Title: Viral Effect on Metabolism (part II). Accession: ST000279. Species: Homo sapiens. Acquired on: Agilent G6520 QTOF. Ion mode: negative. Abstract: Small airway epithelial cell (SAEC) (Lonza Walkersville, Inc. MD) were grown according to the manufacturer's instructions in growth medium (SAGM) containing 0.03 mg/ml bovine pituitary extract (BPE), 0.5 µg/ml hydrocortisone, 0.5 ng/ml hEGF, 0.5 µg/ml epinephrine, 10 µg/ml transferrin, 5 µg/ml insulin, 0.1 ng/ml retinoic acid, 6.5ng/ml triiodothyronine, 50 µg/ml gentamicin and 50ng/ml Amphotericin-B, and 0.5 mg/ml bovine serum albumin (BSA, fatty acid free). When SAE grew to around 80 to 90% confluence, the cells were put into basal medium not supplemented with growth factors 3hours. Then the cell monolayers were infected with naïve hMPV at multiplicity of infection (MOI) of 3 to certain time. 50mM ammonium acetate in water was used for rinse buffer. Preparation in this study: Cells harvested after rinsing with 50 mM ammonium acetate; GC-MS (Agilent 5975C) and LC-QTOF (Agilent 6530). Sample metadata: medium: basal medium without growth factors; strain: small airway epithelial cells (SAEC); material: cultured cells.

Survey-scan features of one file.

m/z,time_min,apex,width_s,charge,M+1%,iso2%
263.099,0.14,1.7e3,7,-,-,-
347.175,0.17,1.6e3,5,-,-,-
504.234,0.17,1.2e3,4,-,-,-
291.105,0.19,2.4e3,9,-,-,-
315.252,0.20,1.4e3,94,-,-,-
365.256,0.22,1.6e3,13,-,-,-
195.047,0.24,1.4e3,33,-,-,-
265.025,0.24,1.3e3,8,-,-,-
434.280,0.24,1.2e3,22,-,-,-
391.235,0.25,1.2e3,15,-,-,-
263.102,0.27,2.0e3,46,-,-,-
304.169,0.27,1.3e3,8,-,-,-
255.024,0.29,2.0e3,9,-,-,-
608.382,0.30,1.2e3,32,-,-,-
489.290,0.32,1.2e3,11,-,-,-
347.084,0.34,1.2e3,9,-,-,-
419.236,0.35,1.2e3,23,-,-,-
316.062,0.37,1.3e3,14,-,-,-
250.031,0.37,1.2e3,6,-,-,-
327.014,0.40,2.0e3,31,-,-,-
265.030,0.40,1.2e3,7,-,-,-
248.051,0.42,2.4e3,41,-,-,-
272.086,0.44,1.2e3,27,-,-,-
345.000,0.45,1.7e3,25,-,-,-
289.121,0.45,1.4e3,9,-,-,-
196.998,0.47,2.3e3,6,-,-,-
443.088,0.50,1.8e3,60,-,-,-
449.282,0.50,1.3e3,34,-,-,-
369.104,0.54,1.4e3,16,-,-,-
475.295,0.55,1.3e3,37,-,-,-
366.111,0.55,1.3e3,8,-,-,-
459.309,0.55,1.2e3,9,-,-,-
463.282,0.55,1.2e3,20,-,-,-
257.048,0.55,1.2e3,27,-,-,-
388.137,0.57,1.3e3,20,-,-,-
391.234,0.57,1.3e3,28,-,-,-
277.054,0.59,1.7e3,43,-,-,-
352.087,0.59,1.4e3,10,-,-,-
178.046,0.60,1.3e3,68,-,-,-
390.245,0.60,1.2e3,15,-,-,-
156.950,0.62,1.2e3,6,-,-,-
297.155,0.64,1.3e3,18,-,-,-
196.996,0.65,2.4e3,59,-,-,-
233.002,0.67,2.1e3,14,-,-,-
369.103,0.67,1.4e3,14,-,-,-
242.219,0.70,1.1e3,34,-,-,-
276.050,0.72,1.5e3,66,-,-,-
345.000,0.72,1.5e3,6,-,-,-
295.176,0.72,1.3e3,23,-,-,-
365.256,0.75,1.5e3,24,-,-,-
388.130,0.77,1.3e3,12,-,-,-
282.252,0.77,1.2e3,73,-,-,-
267.033,0.77,1.2e3,28,-,-,-
344.994,0.79,1.3e3,8,-,-,-
307.015,0.80,2.2e3,74,-,-,-
272.086,0.84,1.2e3,59,-,-,-
207.013,0.85,1.4e3,26,-,-,-
304.171,0.85,1.1e3,41,-,-,-
397.136,0.87,2.3e3,94,-,-,-
255.030,0.87,2.0e3,13,-,-,-
388.133,0.87,1.6e3,24,-,-,-
289.074,0.87,1.4e3,6,-,-,-
295.178,0.87,1.2e3,24,-,-,-
369.098,0.89,1.3e3,6,-,-,-
137.030,0.89,1.3e3,50,-,-,-
390.249,0.89,1.2e3,20,-,-,-
341.028,0.90,2.2e3,88,-,-,-
234.049,0.90,1.6e3,74,-,-,-
254.075,0.90,1.6e3,50,-,-,-
145.034,0.90,1.3e3,18,-,-,-
263.100,0.92,1.9e3,40,-,-,-
494.966,0.94,1.5e3,4,-,-,-
383.120,0.95,1.9e3,51,-,-,-
194.985,0.95,1.4e3,24,-,-,-
405.090,0.97,1.1e3,51,-,-,-
254.021,0.99,1.6e3,40,-,-,-
285.261,0.99,1.6e3,23,-,-,-
694.956,0.99,1.4e3,91,-,-,-
480.970,0.99,1.2e3,29,-,-,-
250.036,0.99,1.2e3,31,-,-,-
265.028,1.00,1.5e3,4,-,-,-
423.098,1.00,1.3e3,40,-,-,-
462.276,1.00,1.2e3,46,-,-,-
309.080,1.04,1.3e3,12,-,-,-
352.037,1.05,2.1e3,67,-,-,-
287.045,1.05,1.5e3,93,-,-,-
391.238,1.05,1.4e3,6,-,-,-
372.109,1.07,1.4e3,30,-,-,-
258.921,1.07,1.2e3,22,-,-,-
327.016,1.09,2.3e3,48,-,-,-
194.987,1.10,1.5e3,56,-,-,-
137.030,1.10,1.2e3,49,-,-,-
404.232,1.12,1.2e3,38,-,-,-
390.248,1.15,1.2e3,32,-,-,-
212.071,1.17,1.3e3,28,-,-,-
594.964,1.19,1.4e3,82,-,-,-
316.062,1.19,1.3e3,54,-,-,-
365.250,1.20,1.5e3,13,-,-,-
277.052,1.20,1.3e3,6,-,-,-
347.013,1.20,1.3e3,36,-,-,-
366.124,1.22,1.4e3,9,-,-,-
185.154,1.24,1.4e3,24,-,-,-
369.102,1.25,1.6e3,44,-,-,-
459.308,1.27,1.5e3,62,-,-,-
207.013,1.27,1.5e3,23,-,-,-
377.189,1.29,1.5e3,52,-,-,-
257.238,1.29,1.2e3,51,-,-,-
582.366,1.29,1.1e3,16,-,-,-
380.975,1.30,1.7e3,33,-,-,-
178.985,1.30,1.4e3,60,-,-,-
419.239,1.30,1.3e3,32,-,-,-
323.210,1.30,1.2e3,10,-,-,-
304.172,1.32,1.3e3,33,-,-,-
608.379,1.32,1.2e3,48,-,-,-
248.053,1.34,2.1e3,20,-,-,-
449.280,1.34,1.2e3,15,-,-,-
248.050,1.35,2.2e3,30,-,-,-
475.296,1.35,1.3e3,37,-,-,-
347.088,1.35,1.2e3,38,-,-,-
285.262,1.37,1.4e3,23,-,-,-
195.046,1.39,1.7e3,15,-,-,-
443.092,1.39,1.3e3,8,-,-,-
157.031,1.39,1.3e3,58,-,-,-
327.017,1.40,2.2e3,36,-,-,-
265.029,1.40,1.5e3,25,-,-,-
494.969,1.40,1.4e3,42,-,-,-
210.921,1.40,1.2e3,39,-,-,-
441.118,1.40,1.1e3,12,-,-,-
383.121,1.42,1.9e3,31,1,37,-
208.934,1.42,1.3e3,40,-,-,-
344.996,1.45,1.4e3,28,-,-,-
291.103,1.47,2.4e3,15,-,-,-
255.025,1.47,2.0e3,24,-,-,-
269.045,1.47,1.2e3,42,-,-,-
365.255,1.49,1.7e3,14,-,-,-
443.085,1.49,1.5e3,14,-,-,-
354.853,1.50,1.3e3,86,-,-,-
366.106,1.52,1.4e3,15,-,-,-
250.035,1.52,1.3e3,9,-,-,-
267.231,1.52,1.2e3,31,-,-,-
366.052,1.54,1.6e3,25,-,-,-
287.101,1.55,2.3e3,43,-,-,-
391.088,1.55,1.3e3,51,-,-,-
441.114,1.55,1.2e3,8,-,-,-
419.236,1.55,1.1e3,9,-,-,-
295.175,1.57,1.3e3,5,-,-,-
372.109,1.57,1.2e3,12,-,-,-
195.049,1.59,1.3e3,8,-,-,-
307.014,1.60,2.0e3,26,-,-,-
212.074,1.62,1.3e3,5,-,-,-
255.377,1.62,1.2e3,31,-,-,-
254.075,1.64,1.7e3,32,-,-,-
183.008,1.64,1.6e3,30,-,-,-
158.127,1.64,1.4e3,7,-,-,-
388.814,1.64,1.4e3,23,-,-,-
185.154,1.64,1.3e3,20,-,-,-
308.296,1.65,1.5e3,5,-,-,-
205.160,1.65,1.2e3,7,-,-,-
295.178,1.67,1.6e3,6,-,-,-
207.013,1.69,1.5e3,9,-,-,-
594.962,1.69,1.4e3,10,-,-,-
699.427,1.74,2.5e3,13,-,-,-
725.443,1.74,2.5e3,6,-,-,-
521.304,1.74,2.4e3,11,-,-,-
634.388,1.74,2.2e3,4,-,-,-
375.203,1.74,2.2e3,5,-,-,-
588.337,1.74,2.1e3,8,-,-,-
649.374,1.74,2.1e3,4,-,-,-
711.428,1.74,2.1e3,5,-,-,-
645.354,1.74,2.1e3,10,-,-,-
765.428,1.74,2.1e3,6,-,-,-
527.284,1.74,1.9e3,9,-,-,-
468.257,1.74,1.9e3,6,-,-,-
306.151,1.74,1.8e3,18,-,-,-
739.418,1.74,1.8e3,4,-,-,-
605.348,1.74,1.8e3,10,-,-,-
801.456,1.74,1.8e3,5,-,-,-
929.545,1.74,1.8e3,6,-,-,-
604.339,1.74,1.7e3,6,-,-,-
655.389,1.74,1.7e3,14,-,-,-
688.390,1.74,1.7e3,11,-,-,-
440.265,1.74,1.7e3,6,-,-,-
585.326,1.74,1.5e3,7,-,-,-
758.430,1.74,1.5e3,8,-,-,-
455.270,1.74,1.4e3,12,-,-,-
586.321,1.74,1.2e3,8,-,-,-
453.238,1.74,1.2e3,5,-,-,-
589.367,1.75,2.5e3,14,-,-,-
429.263,1.75,2.3e3,9,-,-,-
775.439,1.75,2.3e3,9,-,-,-
619.348,1.75,2.2e3,8,-,-,-
478.280,1.75,2.1e3,5,-,-,-
606.351,1.75,2.1e3,4,-,-,-
383.127,1.75,2.0e3,15,-,-,-
557.317,1.75,2.0e3,7,-,-,-
629.362,1.75,2.0e3,11,-,-,-
679.378,1.75,1.8e3,12,-,-,-
597.364,1.75,1.8e3,5,-,-,-
549.299,1.75,1.7e3,16,-,-,-
627.374,1.75,1.7e3,8,-,-,-
520.314,1.75,1.6e3,11,-,-,-
442.270,1.75,1.6e3,12,-,-,-
195.043,1.75,1.6e3,8,-,-,-
522.299,1.75,1.6e3,9,-,-,-
669.384,1.75,1.5e3,6,-,-,-
510.293,1.75,1.5e3,5,-,-,-
547.306,1.75,1.5e3,15,-,-,-
493.299,1.75,1.5e3,13,-,-,-
648.361,1.75,1.5e3,13,-,-,-
546.315,1.75,1.4e3,6,-,-,-
567.308,1.75,1.4e3,5,-,-,-
335.154,1.75,1.4e3,6,-,-,-
687.376,1.75,1.4e3,7,-,-,-
483.277,1.75,1.4e3,10,-,-,-
559.313,1.75,1.4e3,13,-,-,-
441.268,1.75,1.2e3,10,-,-,-
673.376,1.75,1.2e3,11,-,-,-
516.293,1.77,2.5e3,18,-,-,-
618.348,1.77,2.4e3,11,-,-,-
458.272,1.77,2.2e3,13,-,-,-
622.349,1.77,2.0e3,14,-,-,-
485.274,1.77,2.0e3,12,-,-,-
545.300,1.77,2.0e3,8,-,-,-
397.143,1.77,2.0e3,8,-,-,-
556.324,1.77,1.9e3,5,-,-,-
405.227,1.77,1.9e3,19,-,-,-
689.371,1.77,1.9e3,12,-,-,-
498.268,1.77,1.8e3,8,-,-,-
312.990,1.77,1.6e3,18,-,-,-
523.287,1.77,1.5e3,14,-,-,-
512.295,1.77,1.5e3,5,-,-,-
287.049,1.77,1.4e3,12,-,-,-
454.250,1.77,1.4e3,15,-,-,-
631.355,1.77,1.3e3,9,-,-,-
677.371,1.77,1.3e3,12,-,-,-
332.165,1.77,1.2e3,7,-,-,-
319.143,1.77,1.2e3,13,-,-,-
543.305,1.79,2.3e3,17,-,-,-
369.107,1.79,2.2e3,10,-,-,-
495.283,1.79,2.2e3,20,-,-,-
502.348,1.79,2.1e3,6,-,-,-
456.261,1.79,2.0e3,12,-,-,-
431.182,1.79,2.0e3,11,-,-,-
518.310,1.79,2.0e3,12,-,-,-
575.309,1.79,1.9e3,11,-,-,-
469.268,1.79,1.9e3,17,-,-,-
321.204,1.79,1.8e3,6,-,-,-
234.052,1.79,1.7e3,11,-,-,-
352.098,1.79,1.6e3,9,-,-,-
315.244,1.79,1.6e3,9,-,-,-
646.344,1.79,1.5e3,11,-,-,-
558.316,1.79,1.5e3,8,-,-,-
542.297,1.79,1.4e3,8,-,-,-
690.367,1.79,1.4e3,19,-,-,-
363.210,1.79,1.3e3,10,-,-,-
455.121,1.79,1.3e3,16,-,-,-
276.107,1.79,1.2e3,13,-,-,-
360.144,1.79,1.2e3,8,-,-,-
443.096,1.79,1.2e3,11,-,-,-
257.050,1.80,2.5e3,12,-,-,-
662.373,1.80,2.4e3,15,-,-,-
254.024,1.80,2.2e3,14,-,-,-
436.275,1.80,1.9e3,5,-,-,-
349.194,1.80,1.8e3,14,-,-,-
373.225,1.80,1.7e3,11,-,-,-
666.345,1.80,1.7e3,14,-,-,-
652.391,1.80,1.6e3,10,-,-,-
276.051,1.80,1.5e3,14,-,-,-
145.035,1.80,1.5e3,14,-,-,-
681.369,1.80,1.5e3,4,-,-,-
481.297,1.80,1.4e3,6,-,-,-
203.057,1.80,1.2e3,8,-,-,-
134.976,1.80,1.2e3,8,-,-,-
382.202,1.80,1.2e3,6,-,-,-
387.204,1.80,1.2e3,17,-,-,-
603.349,1.82,2.4e3,20,-,-,-
664.350,1.82,2.4e3,4,-,-,-
548.292,1.82,2.1e3,14,-,-,-
277.056,1.82,1.7e3,10,-,-,-
423.323,1.82,1.6e3,8,-,-,-
400.239,1.82,1.6e3,16,-,-,-
441.107,1.82,1.5e3,7,-,-,-
217.104,1.82,1.5e3,8,-,-,-
217.005,1.82,1.5e3,14,-,-,-
132.938,1.82,1.4e3,10,-,-,-
347.093,1.82,1.4e3,6,-,-,-
248.048,1.84,2.3e3,7,-,-,-
176.984,1.84,1.9e3,15,-,-,-
541.303,1.84,1.8e3,19,-,-,-
297.203,1.84,1.8e3,8,-,-,-
359.201,1.84,1.7e3,9,-,-,-
235.111,1.84,1.7e3,18,-,-,-
330.989,1.84,1.7e3,15,-,-,-
317.099,1.84,1.6e3,10,-,-,-
358.156,1.84,1.3e3,14,-,-,-
423.094,1.84,1.2e3,11,-,-,-
325.196,1.84,1.2e3,8,-,-,-
122.969,1.85,2.3e3,14,-,-,-
499.288,1.85,2.1e3,12,-,-,-
188.941,1.85,1.5e3,5,-,-,-
527.296,1.85,1.5e3,11,-,-,-
533.297,1.85,1.5e3,10,-,-,-
394.976,1.85,1.3e3,6,-,-,-
138.942,1.87,2.2e3,16,-,-,-
301.237,1.87,1.9e3,16,-,-,-
519.297,1.89,2.2e3,11,-,-,-
323.200,1.89,1.8e3,15,-,-,-
195.039,1.89,1.7e3,12,-,-,-
555.326,1.89,1.4e3,14,-,-,-
528.300,1.89,1.3e3,12,-,-,-
498.282,1.89,1.2e3,6,-,-,-
499.296,1.90,2.2e3,11,-,-,-
540.313,1.90,2.1e3,19,-,-,-
653.375,1.90,1.8e3,18,-,-,-
217.102,1.90,1.7e3,15,-,-,-
468.266,1.90,1.6e3,5,-,-,-
532.318,1.90,1.6e3,11,-,-,-
544.314,1.90,1.5e3,9,-,-,-
441.290,1.90,1.4e3,9,-,-,-
156.949,1.90,1.3e3,18,-,-,-
759.385,1.90,1.2e3,11,-,-,-
443.278,1.90,1.2e3,12,-,-,-
706.393,1.90,1.2e3,15,-,-,-
504.306,1.92,2.2e3,9,-,-,-
485.289,1.92,2.0e3,8,-,-,-
492.320,1.92,1.9e3,6,-,-,-
481.307,1.92,1.7e3,12,-,-,-
601.359,1.92,1.6e3,14,-,-,-
351.227,1.92,1.3e3,16,-,-,-
642.413,1.92,1.3e3,9,-,-,-
678.396,1.92,1.2e3,10,-,-,-
305.267,1.92,1.2e3,12,-,-,-
479.312,1.92,1.2e3,8,-,-,-
584.340,1.94,1.8e3,18,-,-,-
652.383,1.94,1.5e3,8,-,-,-
634.379,1.94,1.4e3,14,-,-,-
655.402,1.94,1.3e3,6,-,-,-
491.278,1.95,2.3e3,8,-,-,-
405.317,1.95,2.3e3,16,-,-,-
451.302,1.95,1.9e3,20,-,-,-
278.155,1.95,1.5e3,16,-,-,-
585.338,1.97,2.3e3,14,1,53,-
389.265,1.97,1.5e3,12,-,-,-
309.242,1.97,1.4e3,9,-,-,-
595.540,1.97,1.3e3,13,-,-,-
623.570,1.99,2.0e3,16,-,-,-
626.545,1.99,2.0e3,16,-,-,-
348.324,1.99,1.9e3,13,-,-,-
325.191,1.99,1.5e3,8,-,-,-
624.571,1.99,1.3e3,13,-,-,-
350.307,2.00,2.1e3,24,-,-,-
368.329,2.00,1.7e3,26,-,-,-
117.000,2.00,1.6e3,13,-,-,-
352.321,2.00,1.6e3,14,-,-,-
132.014,2.00,1.5e3,22,-,-,-
404.305,2.00,1.2e3,7,-,-,-
309.295,2.02,2.1e3,12,-,-,-
446.275,2.02,1.9e3,8,-,-,-
428.346,2.02,1.9e3,15,-,-,-
267.090,2.02,1.5e3,13,-,-,-
364.357,2.04,2.2e3,13,-,-,-
263.108,2.04,1.9e3,12,-,-,-
310.310,2.04,1.3e3,12,-,-,-
564.339,2.04,1.2e3,8,-,-,-
512.972,2.05,1.7e3,13,-,-,-
386.819,2.05,1.6e3,23,-,-,-
267.036,2.05,1.2e3,14,-,-,-
514.965,2.07,1.5e3,12,-,-,-
498.960,2.09,1.7e3,13,-,-,-
158.126,2.09,1.6e3,34,-,-,-
280.986,2.09,1.5e3,18,-,-,-
390.813,2.10,1.3e3,13,-,-,-
500.955,2.12,1.2e3,19,-,-,-
354.853,2.14,1.6e3,209,-,-,-
286.101,2.14,1.4e3,22,-,-,-
479.009,2.14,1.2e3,11,-,-,-
176.985,2.15,1.3e3,5,-,-,-
138.019,2.17,1.3e3,10,-,-,-
90.986,2.19,1.7e3,22,-,-,-
487.272,2.19,1.3e3,12,-,-,-
255.099,2.20,2.5e3,5,-,-,-
377.172,2.20,2.4e3,6,-,-,-
178.985,2.20,1.7e3,19,-,-,-
350.129,2.20,1.7e3,16,-,-,-
197.951,2.20,1.7e3,15,-,-,-
134.974,2.20,1.7e3,25,-,-,-
176.930,2.20,1.6e3,8,-,-,-
169.960,2.20,1.5e3,15,-,-,-
341.105,2.20,1.5e3,13,-,-,-
243.186,2.20,1.4e3,5,-,-,-
375.188,2.20,1.3e3,5,-,-,-
341.016,2.20,1.3e3,12,-,-,-
447.252,2.20,1.3e3,6,-,-,-
277.141,2.20,1.3e3,16,-,-,-
319.146,2.20,1.3e3,7,-,-,-
152.877,2.20,1.2e3,9,-,-,-
239.200,2.20,1.2e3,21,-,-,-
204.913,2.20,1.2e3,22,-,-,-
283.135,2.22,2.5e3,10,-,-,-
269.043,2.22,2.1e3,19,-,-,-
